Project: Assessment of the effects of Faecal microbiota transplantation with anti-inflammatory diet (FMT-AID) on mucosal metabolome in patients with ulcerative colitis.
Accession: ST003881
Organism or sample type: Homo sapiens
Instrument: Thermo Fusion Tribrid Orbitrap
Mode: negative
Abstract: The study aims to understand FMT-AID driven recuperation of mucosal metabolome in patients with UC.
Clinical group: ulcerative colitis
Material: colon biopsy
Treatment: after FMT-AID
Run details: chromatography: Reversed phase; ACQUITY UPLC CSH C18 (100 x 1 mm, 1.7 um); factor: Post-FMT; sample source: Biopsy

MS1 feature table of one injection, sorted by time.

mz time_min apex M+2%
545.275 7.67 2.4e4 -
545.295 7.67 2.2e4 -
457.182 7.67 1.4e4 -
247.119 7.70 8.0e4 -
690.323 7.70 4.8e4 -
241.108 7.70 3.0e4 -
174.056 7.70 2.8e4 -
516.268 7.70 2.5e4 -
689.318 7.70 2.2e4 -
314.209 7.70 1.5e4 -
192.067 7.70 1.4e4 -
275.104 7.73 9.8e4 -
674.375 7.73 8.7e4 -
217.108 7.73 3.4e4 -
279.081 7.73 3.0e4 -
176.072 7.73 1.5e4 -
209.046 7.76 9.5e4 -
227.129 7.76 8.4e4 -
781.349 7.76 6.3e4 -
359.126 7.76 4.5e4 -
233.043 7.76 3.9e4 -
642.349 7.76 2.5e4 -
288.128 7.76 2.2e4 -
314.115 7.76 1.9e4 -
247.979 7.76 1.8e4 -
256.102 7.76 1.8e4 -
205.108 7.76 1.2e4 -
243.124 7.79 1.4e5 -
342.241 7.79 3.8e4 -
348.194 7.79 3.0e4 -
358.199 7.79 3.0e4 -
147.045 7.79 2.8e4 -
391.199 7.79 1.8e4 -
330.204 7.79 1.7e4 -
371.231 7.79 1.7e4 -
136.964 7.79 1.4e4 -
252.052 7.79 1.3e4 -
616.333 7.82 8.4e4 -
204.067 7.82 8.0e4 -
674.297 7.82 4.3e4 -
372.215 7.82 2.6e4 -
220.030 7.85 6.8e4 -
635.270 7.85 5.2e4 -
363.954 7.85 3.7e4 -
276.128 7.85 3.6e4 -
301.954 7.85 3.1e4 -
427.257 7.85 3.0e4 -
413.936 7.85 2.6e4 -
364.189 7.85 2.2e4 -
317.948 7.85 2.1e4 -
272.951 7.85 1.3e4 -
206.082 7.88 7.1e4 -
735.318 7.88 6.0e4 -
338.173 7.88 4.3e4 -
711.323 7.88 2.6e4 -
264.088 7.88 2.0e4 -
209.002 7.88 1.7e4 -
195.064 7.91 2.3e5 -
179.035 7.91 1.7e5 -
622.754 7.91 6.0e4 -
501.269 7.91 5.7e4 -
774.308 7.91 5.1e4 -
387.225 7.91 3.6e4 -
397.246 7.91 2.3e4 -
247.023 7.91 1.6e4 -
135.045 7.91 1.5e4 -
218.086 7.91 1.3e4 -
247.083 7.94 8.6e4 -
471.187 7.94 6.3e4 -
157.051 7.94 5.5e4 -
217.108 7.94 3.8e4 -
730.791 7.94 3.4e4 -
254.013 7.94 1.9e4 -
442.268 7.94 1.9e4 -
472.210 7.94 1.8e4 -
188.035 7.94 1.4e4 -
458.194 7.97 1.8e5 -
443.288 7.97 1.6e5 -
138.019 7.97 1.6e5 -
243.124 7.97 1.3e5 -
270.096 7.97 4.3e4 -
479.265 7.97 3.7e4 -
441.236 7.97 3.2e4 -
230.997 7.97 3.2e4 -
734.378 7.97 2.7e4 -
506.284 7.97 2.5e4 -
255.135 7.97 1.7e4 -
659.254 7.97 1.6e4 -
112.988 7.97 1.5e4 -
199.007 7.97 1.4e4 -
116.072 7.97 1.3e4 -
315.070 7.97 1.1e4 -
489.237 7.97 1.1e4 -
270.117 8.00 1.1e5 -
456.178 8.00 1.0e5 -
189.077 8.00 5.5e4 -
690.857 8.00 5.2e4 -
542.284 8.00 5.0e4 -
340.188 8.00 3.0e4 -
229.145 8.00 2.7e4 -
194.067 8.00 2.5e4 -
480.176 8.00 2.0e4 -
253.919 8.00 1.9e4 -
413.278 8.00 1.6e4 -
722.331 8.03 2.0e5 -
185.082 8.03 7.1e4 -
687.275 8.03 2.4e4 -
285.171 8.03 2.4e4 -
392.183 8.03 1.5e4 -
714.313 8.03 1.3e4 -
243.087 8.03 1.3e4 -
454.268 8.03 1.1e4 -
196.025 8.06 2.1e4 -
249.997 8.06 1.3e4 -
274.112 8.09 1.2e5 -
502.253 8.09 1.2e5 -
229.108 8.09 2.8e4 -
145.051 8.09 2.5e4 -
275.104 8.09 1.5e4 -
124.007 8.09 1.3e4 -
207.968 8.09 1.3e4 -
114.990 8.09 1.2e4 -
182.009 8.09 1.2e4 -
515.284 8.11 9.3e4 -
168.030 8.11 8.4e4 -
315.124 8.11 7.5e4 -
306.077 8.11 2.5e4 -
305.151 8.11 2.2e4 -
462.192 8.11 2.1e4 -
91.005 8.11 1.8e4 -
245.103 8.11 1.4e4 -
458.062 8.11 1.3e4 -
809.443 8.14 7.1e4 -
514.325 8.14 4.9e4 -
175.097 8.14 3.4e4 -
487.306 8.14 3.0e4 -
187.942 8.14 2.5e4 -
544.204 8.14 1.9e4 -
186.056 8.14 1.5e4 -
197.082 8.17 1.4e5 -
227.093 8.17 8.7e4 -
186.113 8.17 7.3e4 -
526.326 8.17 2.7e4 -
241.108 8.17 2.7e4 -
269.104 8.17 2.0e4 -
356.256 8.17 2.0e4 -
413.220 8.17 1.6e4 -
193.952 8.17 1.5e4 -
177.056 8.17 1.4e4 -
263.114 8.17 1.3e4 -
236.093 8.20 2.3e5 -
238.072 8.20 5.3e4 -
120.012 8.20 2.6e4 -
245.151 8.20 2.3e4 -
304.080 8.20 1.7e4 -
614.270 8.22 1.7e5 -
127.076 8.22 1.5e5 -
217.108 8.22 1.1e5 -
255.088 8.22 9.7e4 -
685.354 8.22 8.1e4 -
468.247 8.22 4.5e4 -
578.253 8.22 3.2e4 -
220.098 8.22 3.2e4 -
179.071 8.22 2.4e4 -
253.108 8.22 2.3e4 -
258.099 8.22 1.8e4 -
243.030 8.25 1.0e5 -
333.111 8.25 6.8e4 -
181.072 8.25 5.8e4 -
239.054 8.25 4.0e4 -
164.072 8.25 3.4e4 -
237.077 8.25 3.1e4 -
276.049 8.25 2.6e4 -
360.130 8.25 1.6e4 -
715.403 8.25 1.5e4 -
569.368 8.28 1.4e5 -
487.242 8.28 1.2e5 -
398.107 8.28 6.7e4 -
381.116 8.28 4.9e4 -
303.139 8.28 3.9e4 -
335.110 8.28 3.8e4 -
361.151 8.28 3.0e4 -
392.183 8.28 2.9e4 -
270.992 8.28 2.3e4 -
293.039 8.28 2.3e4 -
828.401 8.28 1.8e4 -
198.041 8.28 1.6e4 -
696.268 8.28 1.4e4 -
361.224 8.28 1.4e4 -
290.107 8.28 1.4e4 -
655.369 8.31 1.3e5 -
297.135 8.31 8.2e4 -
570.754 8.31 6.3e4 -
157.087 8.31 4.8e4 -
437.241 8.31 2.6e4 -
206.046 8.31 2.0e4 -
528.711 8.31 1.9e4 -
235.995 8.31 1.9e4 -
535.242 8.31 1.7e4 -
457.231 8.31 1.7e4 -
248.093 8.31 1.6e4 -
332.154 8.31 1.4e4 -
222.041 8.31 1.3e4 -
807.913 8.34 7.2e4 -
364.126 8.34 4.5e4 -
202.091 8.34 4.5e4 -
420.160 8.34 2.1e4 -
317.115 8.34 2.0e4 -
528.268 8.34 1.7e4 -
561.224 8.34 1.4e4 -
100.004 8.34 1.2e4 -
589.304 8.37 5.5e4 -
715.336 8.37 4.3e4 -
221.082 8.37 2.3e4 -
307.167 8.37 1.7e4 -
319.130 8.37 1.4e4 -
224.012 8.40 9.3e4 -
189.113 8.40 8.5e4 -
591.320 8.40 7.4e4 -
286.112 8.40 3.6e4 -
226.009 8.40 3.2e4 -
241.012 8.40 1.6e4 -
161.914 8.40 1.3e4 -
193.051 8.42 1.6e5 -
422.176 8.42 1.1e5 -
593.336 8.42 8.8e4 -
389.125 8.42 4.3e4 -
258.044 8.42 3.7e4 -
261.038 8.42 1.9e4 -
279.042 8.42 1.4e4 -
231.124 8.45 1.1e5 -
146.923 8.45 4.8e4 -
432.182 8.45 3.8e4 -
354.204 8.45 2.5e4 -
207.051 8.45 2.1e4 -
153.092 8.45 1.7e4 -
289.166 8.45 1.3e4 -
258.960 8.45 1.3e4 -
211.055 8.48 1.0e5 -
125.097 8.48 9.2e4 -
168.030 8.48 9.2e4 -
277.067 8.48 9.1e4 -
270.020 8.48 5.5e4 -
515.219 8.48 4.3e4 -
608.241 8.48 3.8e4 -
400.192 8.48 2.9e4 -
184.044 8.48 1.5e4 -
243.124 8.51 1.9e5 -
337.123 8.51 5.8e4 -
237.113 8.51 3.3e4 -
183.005 8.51 2.9e4 -
191.035 8.51 2.5e4 -
539.182 8.51 1.8e4 -
259.119 8.51 1.7e4 -
485.154 8.51 1.6e4 -
265.106 8.51 1.4e4 -
171.103 8.54 2.4e5 -
213.074 8.54 8.1e4 -
241.073 8.54 7.4e4 -
375.167 8.54 2.9e4 -
230.065 8.54 2.7e4 -
228.010 8.54 2.2e4 -
167.108 8.54 1.5e4 -
212.002 8.54 1.5e4 -
255.114 8.54 1.3e4 -
291.146 8.54 1.2e4 -
359.125 8.57 2.2e5 -
424.192 8.57 1.3e5 -
610.256 8.57 5.3e4 -
770.395 8.57 5.0e4 -
211.098 8.57 4.4e4 -
203.129 8.57 2.9e4 -
413.219 8.57 2.4e4 -
381.107 8.57 2.3e4 -
378.919 8.57 2.3e4 -
380.147 8.57 1.6e4 -
255.088 8.60 2.4e4 -
255.124 8.60 2.1e4 -
295.119 8.60 1.9e4 -
193.087 8.63 1.3e5 -
200.129 8.63 9.3e4 -
227.035 8.63 7.7e4 -
182.046 8.63 5.7e4 -
243.043 8.63 4.4e4 -
116.929 8.63 4.0e4 -
162.056 8.63 2.3e4 -
155.866 8.63 1.2e4 -
94.925 8.63 1.1e4 -
617.368 8.66 5.5e4 -
194.906 8.66 5.4e4 -
177.056 8.66 3.8e4 -
231.160 8.66 3.4e4 -
275.150 8.66 2.9e4 -
706.307 8.66 1.9e4 -
406.199 8.66 1.6e4 -
438.980 8.66 1.2e4 -
199.098 8.69 2.3e5 -
360.240 8.69 1.3e5 -
452.151 8.69 8.8e4 -
140.986 8.69 8.0e4 -
315.175 8.69 5.3e4 -
453.683 8.69 2.8e4 -
224.002 8.69 2.3e4 -
221.080 8.69 2.0e4 -
155.108 8.69 1.5e4 -
277.108 8.71 2.2e5 -
245.140 8.71 1.2e5 -
297.114 8.71 8.7e4 -
165.056 8.71 6.8e4 -
343.213 8.71 4.2e4 -
355.104 8.71 3.6e4 -
203.108 8.71 2.2e4 -
558.279 8.71 1.7e4 -
387.154 8.74 2.7e4 -
452.924 8.74 2.3e4 -
155.071 8.74 2.3e4 -
280.119 8.74 2.1e4 -
281.104 8.74 2.1e4 -
257.819 8.74 2.0e4 -
195.066 8.74 2.0e4 -
299.090 8.74 2.0e4 -
671.310 8.74 1.8e4 -
262.912 8.74 1.7e4 -
333.939 8.74 1.6e4 -
361.224 8.74 1.4e4 -
217.145 8.74 1.2e4 -
172.958 8.74 1.2e4 -
283.119 8.77 5.0e4 -
227.090 8.77 4.9e4 -
234.114 8.77 4.1e4 -
222.002 8.77 3.2e4 -
345.156 8.77 2.8e4 -
239.092 8.77 2.1e4 -
121.944 8.77 1.7e4 -
181.087 8.77 1.2e4 -
205.012 8.77 1.2e4 -
147.030 8.77 1.2e4 -
454.222 8.80 2.3e5 -
258.171 8.80 9.5e4 -
152.035 8.80 8.5e4 -
316.948 8.80 8.5e4 -
178.051 8.80 4.1e4 -
322.115 8.80 2.7e4 -
279.124 8.80 2.0e4 -
273.135 8.80 2.0e4 -
257.049 8.80 2.0e4 -
207.030 8.80 1.8e4 -
134.061 8.80 1.8e4 -
124.895 8.80 1.4e4 -
174.002 8.80 1.4e4 -
256.847 8.80 1.1e4 -
313.120 8.83 7.9e4 -
191.919 8.83 2.0e4 -
374.907 8.83 1.4e4 -
401.219 8.83 1.4e4 -
114.990 8.83 1.4e4 -
395.164 8.86 1.5e5 -
329.177 8.86 4.1e4 -
253.145 8.86 4.1e4 -
257.140 8.86 2.6e4 -
115.918 8.86 2.5e4 -
289.156 8.86 2.1e4 -
520.911 8.86 1.4e4 -
252.088 8.86 1.2e4 -
153.056 8.86 1.2e4 -
309.175 8.86 1.2e4 -
223.095 8.89 8.8e4 -
215.922 8.89 6.1e4 -
328.904 8.89 4.2e4 -
260.917 8.89 3.9e4 -
470.231 8.89 3.8e4 -
238.932 8.89 3.1e4 -
306.920 8.89 3.0e4 -
387.240 8.89 1.6e4 -
267.124 8.89 1.3e4 -
446.907 8.89 1.2e4 -
213.113 8.92 1.5e5 -
222.077 8.92 1.3e5 -
293.161 8.92 8.2e4 -
185.118 8.92 5.6e4 -
257.166 8.92 5.3e4 -
265.109 8.92 4.9e4 -
247.098 8.92 2.9e4 -
244.002 8.92 2.9e4 -
379.188 8.92 2.8e4 -
450.299 8.92 2.5e4 -
301.156 8.92 1.4e4 -
188.903 8.92 1.1e4 -
281.140 8.95 3.4e4 -
403.198 8.95 3.2e4 -
498.264 8.95 1.5e4 -
239.093 8.95 1.5e4 -
303.218 8.95 1.3e4 -
115.918 8.98 2.9e4 -
116.926 8.98 2.4e4 -
363.182 8.98 1.8e4 -
339.182 8.98 1.6e4 -
407.189 8.98 1.5e4 -
470.223 9.00 1.6e5 -
223.098 9.00 1.6e5 -
